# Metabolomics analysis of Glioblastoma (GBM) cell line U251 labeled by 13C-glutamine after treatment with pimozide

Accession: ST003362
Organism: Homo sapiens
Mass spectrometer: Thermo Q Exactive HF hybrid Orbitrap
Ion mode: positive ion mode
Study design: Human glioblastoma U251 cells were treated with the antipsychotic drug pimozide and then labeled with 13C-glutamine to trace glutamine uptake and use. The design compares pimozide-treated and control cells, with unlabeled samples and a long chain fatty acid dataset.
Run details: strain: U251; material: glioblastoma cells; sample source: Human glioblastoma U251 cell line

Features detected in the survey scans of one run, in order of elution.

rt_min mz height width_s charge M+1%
6.95 718.965 2.3e5 8 - -
6.95 417.069 1.9e5 3 - -
6.95 826.909 1.5e5 1 - -
6.96 391.960 5.6e5 9 - -
6.96 148.034 4.7e5 3 - -
6.96 650.980 2.9e5 8 - -
6.96 758.919 2.6e5 5 - -
6.96 64.857 2.6e5 4 - -
6.96 662.905 2.5e5 3 - -
6.96 474.961 1.6e5 3 - -
6.96 106.996 2.0e5 8 - -
6.96 135.003 1.8e5 1 - -
6.96 87.044 2.5e5 3 - -
6.96 230.938 1.6e5 5 - -
6.96 323.972 6.9e5 9 1 25
6.96 256.986 3.5e5 9 - -
6.96 555.964 2.4e5 5 - -
6.96 840.921 1.7e5 3 - -
6.96 609.935 1.4e5 4 - -
6.97 362.925 5.9e5 9 - -
6.97 459.947 2.9e5 9 1 21
6.97 228.955 2.8e5 9 - -
6.97 406.977 1.6e5 4 - -
6.97 392.961 1.5e5 9 - -
6.97 580.902 2.0e5 1 - -
6.97 242.971 5.2e5 10 - -
6.97 430.912 2.4e5 6 - -
6.97 473.963 4.6e5 9 - -
6.97 86.060 3.0e5 3 - -
6.97 744.906 2.0e5 3 - -
6.97 786.951 1.8e5 2 - -
6.98 500.991 1.1e6 10 - -
6.98 622.948 1.1e6 8 - -
6.98 608.935 8.9e5 9 - -
6.98 173.029 8.8e5 3 - -
6.98 636.964 7.6e5 8 - -
6.98 690.935 5.1e5 9 - -
6.98 704.950 4.4e5 8 - -
6.98 676.918 4.0e5 9 - -
6.98 594.919 5.0e5 9 - -
6.98 772.935 2.9e5 8 - -
6.98 377.944 2.5e5 8 - -
6.99 294.938 9.0e5 10 - -
6.99 173.983 8.6e5 10 - -
6.99 405.975 5.7e5 9 - -
6.99 337.988 5.1e5 10 - -
6.99 512.916 4.7e5 9 - -
6.99 487.977 3.6e5 11 - -
6.99 541.951 2.3e5 4 - -
6.99 174.984 2.0e5 7 - -
6.99 92.981 2.2e5 3 - -
7.00 153.991 4.9e5 2 - -
7.00 110.027 4.4e5 3 - -
7.00 515.006 1.8e5 4 - -
7.00 530.977 1.4e5 3 - -
7.00 332.082 1.8e5 1 - -
7.00 82.026 1.7e5 1 - -
7.00 570.935 1.4e5 1 - -
7.00 235.993 1.4e5 2 - -
7.01 477.004 8.9e5 3 - -
7.01 568.978 8.8e5 9 - -
7.01 448.142 7.7e5 3 1 16
7.01 573.023 7.3e5 3 1 12
7.01 427.078 7.0e5 2 - -
7.01 185.032 5.6e5 3 - -
7.01 544.992 4.4e5 3 - -
7.01 357.004 3.5e5 2 - -
7.01 509.081 3.2e5 2 - -
7.01 342.988 3.1e5 2 - -
7.01 655.024 2.3e5 2 - -
7.01 516.130 2.2e5 1 - -
7.01 519.052 1.9e5 2 - -
7.01 577.067 1.7e5 1 - -
7.01 523.097 1.7e5 1 - -
7.01 723.010 1.6e5 3 - -
7.01 303.981 1.5e5 2 - -
7.01 505.036 8.7e5 3 1 19
7.01 559.007 8.1e5 3 1 10
7.01 359.090 7.8e5 2 - -
7.01 395.001 7.0e5 3 - -
7.01 437.048 6.5e5 3 1 9
7.01 441.093 4.5e5 2 - -
7.01 641.008 3.5e5 3 - -
7.01 587.039 3.3e5 3 - -
7.01 462.989 2.9e5 2 - -
7.01 582.993 2.8e5 5 - -
7.01 289.017 2.7e5 2 - -
7.01 275.001 2.6e5 2 - -
7.01 101.071 2.2e5 1 - -
7.01 612.977 1.6e5 2 - -
7.01 591.083 1.6e5 1 - -
7.01 84.044 6.6e5 3 - -
7.01 626.993 2.9e5 2 - -
7.01 148.073 2.0e5 2 - -
7.01 708.994 2.0e5 3 - -
7.01 495.065 1.8e5 1 - -
7.01 69.232 1.7e5 2 - -
7.01 424.991 1.5e5 2 - -
7.02 78.404 1.4e5 8 - -
7.02 149.081 1.4e5 2 - -
